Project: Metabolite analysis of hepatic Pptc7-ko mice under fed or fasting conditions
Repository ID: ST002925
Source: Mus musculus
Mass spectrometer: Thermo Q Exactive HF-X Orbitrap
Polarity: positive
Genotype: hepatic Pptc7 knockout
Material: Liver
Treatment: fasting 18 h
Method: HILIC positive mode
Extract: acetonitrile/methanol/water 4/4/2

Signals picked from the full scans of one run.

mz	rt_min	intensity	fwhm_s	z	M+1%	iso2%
129.102	7.53	1.5e6	9	1	10	-
228.022	7.53	4.5e5	8	-	-	-
396.310	7.54	3.0e6	8	1	28	-
351.001	7.54	5.6e5	9	-	-	-
184.003	7.54	4.8e5	17	-	-	-
268.998	7.55	3.4e6	11	1	7	-
836.543	7.55	2.9e6	8	-	-	-
664.457	7.55	2.5e6	65	-	-	-
812.543	7.55	1.8e6	7	1	47	18
386.326	7.55	9.3e5	7	1	19	-
284.972	7.55	8.7e5	11	-	-	-
392.277	7.55	8.4e5	8	-	-	-
813.683	7.55	8.4e5	6	1	45	20
139.018	7.55	6.1e5	38	-	-	-
115.123	7.55	4.5e5	27	-	-	-
834.527	7.55	4.0e5	8	1	61	-
187.999	7.55	3.0e5	12	-	-	-
808.513	7.55	1.1e6	7	1	51	-
124.087	7.55	7.5e5	19	-	-	-
784.514	7.55	4.1e5	8	1	57	-
787.665	7.55	3.1e5	9	1	38	-
368.279	7.58	1.7e6	10	1	25	-
389.010	7.59	5.7e5	16	-	-	-
188.029	7.60	4.8e5	7	-	-	-
123.941	7.60	3.3e5	32	-	-	-
481.225	7.61	5.8e5	2	-	-	-
152.057	7.61	5.0e5	7	-	-	-
325.978	7.61	4.0e5	10	-	-	-
358.295	7.61	2.8e5	12	-	-	-
725.556	7.62	5.3e5	12	1	42	-
274.183	7.62	3.1e5	4	-	-	-
703.574	7.64	2.3e6	10	1	43	-
342.263	7.64	1.9e6	9	1	25	-
247.166	7.64	8.5e5	27	-	-	-
307.007	7.65	1.3e6	13	-	-	-
155.118	7.65	5.6e5	4	-	-	-
366.262	7.65	4.7e5	9	-	-	-
284.004	7.65	3.9e5	13	-	-	-
351.033	7.67	1.8e6	7	-	-	-
285.001	7.67	8.0e5	10	-	-	-
233.996	7.67	7.4e5	9	-	-	-
246.995	7.67	6.4e5	10	-	-	-
370.004	7.67	5.1e5	8	-	-	-
326.039	7.67	3.3e5	10	-	-	-
162.009	7.67	3.2e5	12	-	-	-
250.053	7.68	1.8e6	9	-	-	-
143.118	7.68	7.9e5	7	-	-	-
395.060	7.68	7.1e5	7	1	16	-
196.144	7.68	6.4e5	5	-	-	-
236.176	7.68	5.5e5	21	-	-	-
477.063	7.68	5.5e5	7	-	-	-
291.021	7.68	4.9e5	6	-	-	-
315.999	7.68	3.3e5	10	-	-	-
191.048	7.68	3.0e5	8	-	-	-
252.051	7.68	2.9e5	10	-	-	-
166.990	7.68	2.8e5	6	-	-	-
401.077	7.69	4.5e5	6	-	-	-
209.027	7.69	3.8e5	8	-	-	-
572.427	7.69	3.5e5	5	1	38	-
471.046	7.69	3.4e5	7	-	-	-
249.094	7.69	3.0e5	6	-	-	-
586.442	7.69	2.8e5	4	1	43	-
164.992	7.70	3.3e6	9	-	-	-
310.057	7.70	1.3e6	7	1	12	-
112.087	7.70	1.2e6	6	-	-	-
335.056	7.70	1.0e6	7	1	22	14
545.407	7.70	1.0e6	5	1	33	29
433.036	7.70	7.3e5	9	-	-	-
294.079	7.70	7.1e5	7	1	19	-
179.035	7.70	7.1e5	10	-	-	-
225.004	7.70	5.1e5	10	-	-	-
379.082	7.70	4.8e5	6	1	26	-
461.085	7.70	4.3e5	7	1	32	-
328.029	7.70	3.6e5	8	-	-	-
472.342	7.70	3.0e5	2	1	51	-
244.049	7.70	2.8e5	7	-	-	-
231.021	7.71	3.5e6	11	1	8	-
266.031	7.71	3.1e6	10	1	9	-
357.050	7.71	1.2e6	7	1	13	-
243.207	7.71	6.0e5	4	-	-	-
146.117	7.71	5.6e5	15	-	-	-
251.055	7.71	2.9e5	8	-	-	-
253.239	7.71	2.9e5	14	-	-	-
455.068	7.71	2.8e5	7	-	-	-
134.118	7.72	2.7e6	12	-	-	-
454.389	7.72	2.2e6	3	1	27	-
111.092	7.72	1.7e6	5	1	7	-
313.024	7.72	1.3e6	12	1	11	-
820.600	7.72	6.2e5	4	1	53	-
470.324	7.72	3.6e5	3	-	-	-
328.998	7.72	3.1e5	10	-	-	-
452.373	7.73	2.0e6	3	1	29	-
107.967	7.73	1.3e6	32	-	-	-
291.030	7.73	5.8e5	13	-	-	-
450.358	7.74	1.2e6	4	1	25	-
389.266	7.75	7.4e5	4	-	-	-
530.343	7.75	5.9e5	3	-	-	-
464.314	7.75	5.4e5	4	-	-	-
524.325	7.75	3.3e5	2	-	-	-
87.092	7.75	2.9e5	6	-	-	-
104.107	7.76	2.3e6	19	-	-	-
120.966	7.76	7.4e5	18	-	-	-
271.973	7.76	5.0e5	17	-	-	-
329.007	7.76	2.8e5	3	-	-	-
188.054	7.77	2.5e6	8	1	7	-
112.051	7.77	2.4e6	6	-	-	-
414.358	7.77	2.2e6	3	1	29	-
244.093	7.77	2.2e6	5	1	13	-
599.548	7.77	2.0e6	3	1	41	-
412.342	7.77	1.9e6	3	1	29	-
266.075	7.77	1.8e6	5	1	10	-
387.250	7.77	1.3e6	2	1	28	-
344.984	7.77	1.2e6	3	-	-	-
202.969	7.77	1.1e6	17	-	-	-
247.004	7.77	1.1e6	5	1	15	14
284.972	7.77	1.0e6	17	-	-	-
351.001	7.77	8.5e5	5	-	-	-
302.146	7.77	7.2e5	5	-	-	-
462.298	7.77	6.4e5	2	-	-	-
304.008	7.77	6.1e5	5	-	-	-
281.952	7.77	6.1e5	4	-	-	-
224.125	7.77	5.9e5	7	-	-	-
263.031	7.77	5.7e5	6	-	-	-
398.241	7.77	5.1e5	33	-	-	-
528.328	7.77	5.1e5	2	-	-	-
117.055	7.77	5.0e5	4	-	-	-
433.005	7.77	4.3e5	4	-	-	-
248.168	7.77	3.6e5	3	-	-	-
363.955	7.77	3.4e5	3	-	-	-
426.987	7.77	3.3e5	3	-	-	-
270.002	7.77	3.2e5	5	-	-	-
166.072	7.78	2.8e6	8	1	9	-
300.278	7.78	1.7e6	3	2	33	-
148.993	7.78	9.8e5	32	-	-	-
844.525	7.78	5.4e5	4	-	-	-
444.309	7.78	4.8e5	3	1	34	-
74.097	7.79	1.4e6	3	-	-	-
438.298	7.79	8.9e5	3	1	27	-
504.327	7.79	8.5e5	3	1	28	-
168.149	7.79	6.1e5	17	-	-	-
363.250	7.79	5.3e5	3	-	-	-
228.022	7.79	4.3e5	17	-	-	-
502.312	7.79	3.3e5	3	-	-	-
813.684	7.80	3.3e6	4	1	57	22
526.293	7.80	2.6e6	4	1	32	-
835.666	7.80	8.0e5	3	1	40	-
811.669	7.80	7.8e5	4	1	58	-
374.995	7.80	5.7e5	7	-	-	-
548.274	7.80	5.4e5	3	-	-	-
361.235	7.80	4.4e5	3	-	-	-
341.269	7.80	3.5e5	3	-	-	-
436.283	7.80	3.2e5	4	-	-	-
502.293	7.81	1.9e6	3	1	26	-
316.248	7.81	1.6e6	9	1	23	-
418.292	7.81	1.0e6	3	1	29	-
785.653	7.81	7.5e5	3	1	56	-
524.275	7.81	3.7e5	5	-	-	-
799.669	7.81	3.2e5	3	-	-	-
382.295	7.81	3.3e6	3	1	23	-
473.264	7.81	2.5e6	31	1	33	-
248.211	7.81	1.7e6	4	2	42	-
495.415	7.81	1.7e6	4	1	29	-
787.668	7.81	1.3e6	3	1	44	-
384.311	7.81	8.9e5	4	1	29	-
314.232	7.81	6.1e5	4	-	-	-
809.650	7.81	4.0e5	4	1	44	-
307.025	7.81	3.4e5	6	-	-	-
470.385	7.81	2.8e5	5	-	-	-
392.277	7.82	2.9e6	4	1	26	-
252.015	7.82	1.0e6	6	-	-	-
299.009	7.82	1.0e6	7	1	11	-
236.038	7.82	8.7e5	7	1	12	18
247.016	7.82	6.1e5	4	-	-	-
225.207	7.82	4.9e5	30	-	-	-
468.368	7.82	4.7e5	4	-	-	-
195.011	7.82	2.9e5	7	-	-	-
482.324	7.83	2.7e6	3	1	28	-
176.029	7.83	2.7e6	6	1	6	-
568.340	7.83	2.6e6	7	1	30	9
150.977	7.83	1.5e6	6	-	-	-
124.087	7.83	1.1e6	4	-	-	-
79.990	7.83	8.4e5	33	-	-	-
590.322	7.83	7.2e5	7	1	29	-
323.002	7.83	6.6e5	5	-	-	-
329.019	7.83	5.4e5	5	-	-	-
504.306	7.83	5.1e5	3	-	-	-
759.634	7.83	4.7e5	3	-	-	-
480.309	7.84	1.6e6	4	1	23	-
217.006	7.84	1.1e6	7	-	-	-
444.370	7.84	4.5e5	3	1	31	-
410.267	7.84	3.1e5	3	-	-	-
476.295	7.84	2.9e5	3	-	-	-
442.353	7.85	2.7e6	4	1	28	-
566.322	7.85	1.0e6	7	-	-	-
731.606	7.85	9.9e5	3	1	39	-
292.992	7.85	7.2e5	7	-	-	-
390.261	7.85	6.8e5	3	-	-	-
356.279	7.85	6.4e5	5	1	27	-
199.180	7.85	4.2e5	5	-	-	-
277.014	7.85	3.4e5	9	-	-	-
464.335	7.85	2.9e5	6	-	-	-
478.293	7.86	1.7e6	3	1	28	-
440.337	7.86	1.3e6	4	1	25	-
113.108	7.86	4.1e5	29	-	-	-
152.107	7.86	3.8e5	7	-	-	-
500.275	7.86	3.6e5	5	-	-	-
594.376	7.86	3.4e5	3	-	-	-
546.353	7.87	3.0e6	5	1	30	6
725.557	7.87	2.2e6	4	1	36	9
358.295	7.87	1.2e6	5	1	23	-
188.176	7.87	3.3e5	25	-	-	-
476.275	7.88	1.1e6	4	-	-	-
701.559	7.88	5.4e5	4	1	45	-
438.321	7.89	7.0e5	4	1	28	-
689.559	7.89	5.2e5	3	-	-	-
194.165	7.89	3.1e5	12	-	-	-
366.262	7.90	2.5e6	3	1	20	-
416.337	7.90	2.4e6	4	1	26	-
414.321	7.90	2.2e6	4	1	24	-
203.015	7.90	1.8e6	6	-	-	-
364.246	7.90	8.3e5	3	-	-	-
146.118	7.90	7.8e5	4	-	-	-
434.312	7.90	6.2e5	17	-	-	-
510.356	7.90	5.7e5	5	1	27	-
558.296	7.90	3.7e5	4	-	-	-
285.018	7.90	3.5e5	6	-	-	-
287.993	7.90	3.3e5	5	-	-	-
452.277	7.90	2.9e5	3	-	-	-
185.165	7.91	2.3e6	6	1	10	-
412.306	7.91	1.2e6	4	1	19	-
534.296	7.91	1.2e6	4	1	29	-
116.071	7.91	1.0e6	5	-	-	-
361.273	7.91	1.0e6	3	1	31	-
481.400	7.91	9.3e5	4	1	49	-
600.327	7.91	7.9e5	4	1	34	-
594.308	7.91	6.9e5	4	1	36	-
580.361	7.91	4.5e5	4	1	28	-
603.297	7.91	4.4e5	4	1	39	-
621.304	7.91	3.9e5	4	1	44	-
578.330	7.91	3.7e5	4	1	37	-
160.133	7.91	3.6e5	6	-	-	-
643.286	7.91	2.9e5	4	-	-	-
616.290	7.91	2.8e5	4	-	-	-
494.324	7.92	1.4e6	4	1	28	-
241.204	7.92	1.0e6	5	2	37	-
516.306	7.92	3.8e5	4	-	-	-
241.049	7.92	3.8e5	35	-	-	-
568.340	7.94	2.3e6	3	1	38	10
304.008	7.94	7.3e5	10	-	-	-
590.322	7.94	6.6e5	3	1	28	-
90.092	7.94	4.9e5	16	-	-	-
426.988	7.94	3.9e5	8	-	-	-
339.017	7.94	2.9e5	11	-	-	-
150.095	7.95	3.5e6	5	1	7	4
262.982	7.95	2.5e6	10	1	8	-
545.343	7.95	1.5e6	4	-	-	-
344.984	7.95	1.5e6	8	-	-	-
566.322	7.95	1.4e6	3	1	27	-
247.004	7.95	1.3e6	9	1	13	14
329.007	7.95	5.8e5	7	1	18	-
420.970	7.95	3.2e5	7	-	-	-
293.107	7.95	3.2e5	4	-	-	-
187.999	7.95	3.1e5	18	-	-	-
363.955	7.95	2.8e5	9	-	-	-
100.087	7.96	4.7e5	10	-	-	-
206.027	7.96	4.4e5	10	-	-	-
229.191	7.98	1.3e6	7	1	13	-
99.092	7.98	1.1e6	6	-	-	-
338.230	7.98	5.0e5	3	-	-	-
482.361	7.98	3.6e5	4	-	-	-
323.040	7.98	3.6e5	11	-	-	-
88.088	7.99	6.3e5	4	-	-	-
130.159	7.99	4.9e5	53	-	-	-
460.269	7.99	2.8e5	4	-	-	-
384.274	8.01	2.5e6	4	1	24	-
388.306	8.01	2.4e6	5	1	25	-
80.948	8.01	2.0e6	10	-	-	-
412.306	8.01	1.4e6	3	1	28	-
174.149	8.01	1.2e6	5	-	-	-
464.337	8.01	8.3e5	3	1	29	-
373.314	8.01	7.6e5	11	-	-	-
286.201	8.01	7.0e5	3	-	-	-
708.512	8.01	5.5e5	3	1	48	-
263.175	8.01	5.2e5	4	-	-	-
220.137	8.01	4.4e5	4	-	-	-
382.259	8.01	4.2e5	3	-	-	-
73.077	8.01	3.5e5	5	-	-	-
492.369	8.01	3.0e5	3	-	-	-
490.353	8.01	3.0e5	2	-	-	-
370.259	8.01	2.9e5	3	-	-	-
197.961	8.01	2.8e5	4	-	-	-
244.954	8.01	2.8e5	5	-	-	-
468.369	8.02	3.1e6	3	1	30	-
370.295	8.02	2.1e6	11	-	-	-
466.353	8.02	1.2e6	4	1	22	-
144.102	8.02	9.9e5	9	-	-	-
361.276	8.02	9.7e5	5	1	23	-
121.975	8.02	9.0e5	11	-	-	-
82.946	8.02	7.2e5	10	-	-	-
462.321	8.02	6.7e5	3	-	-	-
415.211	8.02	6.4e5	10	-	-	-
96.922	8.02	6.2e5	11	-	-	-
139.123	8.02	4.1e5	53	-	-	-
214.943	8.02	3.9e5	9	-	-	-
319.136	8.02	3.8e5	5	-	-	-
196.865	8.02	3.4e5	8	-	-	-
198.862	8.02	3.3e5	8	-	-	-
216.981	8.02	3.0e5	10	-	-	-
124.087	8.03	1.4e6	8	-	-	-
438.322	8.03	1.4e6	4	1	29	-
302.233	8.04	5.5e5	5	-	-	-
444.370	8.05	3.3e6	3	1	29	5
198.011	8.05	1.5e6	8	1	7	33
312.217	8.05	7.1e5	5	1	21	-
156.984	8.05	5.2e5	7	-	-	-
149.107	8.05	4.6e5	9	-	-	-
300.217	8.05	4.3e5	5	-	-	-
713.067	8.06	6.7e5	3	-	-	-
711.070	8.06	5.6e5	3	-	-	-
603.293	8.06	5.3e5	3	1	27	-
844.525	8.06	4.7e5	9	1	43	-
715.064	8.06	4.4e5	3	-	-	-
212.118	8.06	4.0e5	45	-	-	-
438.358	8.06	3.9e5	3	-	-	-
865.529	8.06	3.5e5	4	-	-	-
538.387	8.06	3.4e5	3	-	-	-
436.306	8.06	3.0e5	3	-	-	-
709.074	8.06	3.0e5	3	-	-	-
717.061	8.06	2.9e5	3	-	-	-
796.525	8.07	1.1e6	6	1	55	-
169.986	8.07	4.2e5	5	-	-	-
820.525	8.07	3.9e5	9	-	-	-
191.040	8.07	3.2e5	4	-	-	-
430.353	8.08	3.6e5	4	-	-	-
194.010	8.08	2.8e5	6	-	-	-
428.337	8.09	2.8e5	4	-	-	-
546.353	8.10	1.9e6	4	1	29	-
152.071	8.10	1.3e6	6	-	-	-
220.118	8.10	1.1e6	6	-	-	-
118.087	8.10	7.1e5	8	-	-	-
434.312	8.10	5.1e5	6	1	31	-
130.109	8.10	4.3e5	3	-	-	-
137.046	8.10	3.5e5	7	-	-	-
360.274	8.11	3.5e6	8	-	-	-
372.311	8.11	3.4e6	10	-	-	-
424.342	8.11	3.2e6	10	1	26	-
398.326	8.11	2.8e6	10	1	25	-
438.321	8.11	2.0e6	3	1	27	-
510.356	8.11	1.6e6	3	1	29	-
708.512	8.11	1.6e6	2	1	46	-
274.274	8.11	1.5e6	8	-	-	-
136.062	8.11	1.4e6	44	-	-	-
111.092	8.11	1.2e6	7	-	-	-
484.364	8.11	9.8e5	3	-	-	-
310.200	8.11	8.1e5	2	-	-	-
458.348	8.11	6.6e5	3	-	-	-
356.243	8.11	6.2e5	3	-	-	-
368.280	8.11	5.9e5	10	-	-	-
398.290	8.11	5.5e5	2	-	-	-
574.317	8.11	5.3e5	2	-	-	-
371.299	8.11	5.3e5	9	-	-	-
460.269	8.11	5.2e5	3	-	-	-
202.144	8.11	5.2e5	4	-	-	-
460.363	8.11	5.1e5	2	-	-	-
222.152	8.11	4.9e5	5	-	-	-
318.300	8.11	4.9e5	48	-	-	-
330.227	8.11	4.2e5	4	-	-	-
618.308	8.11	4.2e5	2	-	-	-
123.972	8.11	3.9e5	11	-	-	-
305.160	8.11	3.8e5	4	-	-	-
302.305	8.11	3.6e5	10	-	-	-
229.144	8.11	3.6e5	3	-	-	-
189.123	8.11	3.4e5	5	-	-	-
600.280	8.11	3.0e5	2	-	-	-
486.379	8.11	2.9e5	4	-	-	-
229.155	8.11	2.8e5	31	-	-	-
132.102	8.12	2.3e6	3	-	-	-
473.265	8.12	2.2e6	5	1	35	-
286.201	8.12	1.9e6	4	1	13	-
402.321	8.12	1.1e6	2	1	23	-
558.295	8.12	8.5e5	2	-	-	-
396.311	8.12	7.1e5	9	1	23	-
275.110	8.12	4.9e5	6	-	-	-
332.243	8.12	4.9e5	4	-	-	-
261.189	8.12	4.6e5	4	-	-	-
478.330	8.12	4.5e5	4	-	-	-
681.484	8.12	4.3e5	16	-	-	-
456.332	8.12	3.9e5	2	-	-	-
244.954	8.12	3.6e5	9	-	-	-
244.263	8.12	3.5e5	53	-	-	-
508.341	8.12	3.3e5	3	-	-	-
643.285	8.12	3.0e5	2	-	-	-
339.018	8.12	2.8e5	9	-	-	-
534.296	8.13	3.5e6	2	1	24	9
600.326	8.13	1.6e6	3	1	34	-
594.308	8.13	1.6e6	3	1	27	-
603.297	8.13	1.3e6	3	1	29	-
576.281	8.13	1.2e6	3	1	30	40
578.330	8.13	1.2e6	2	1	38	21
410.289	8.13	1.0e6	4	1	25	-
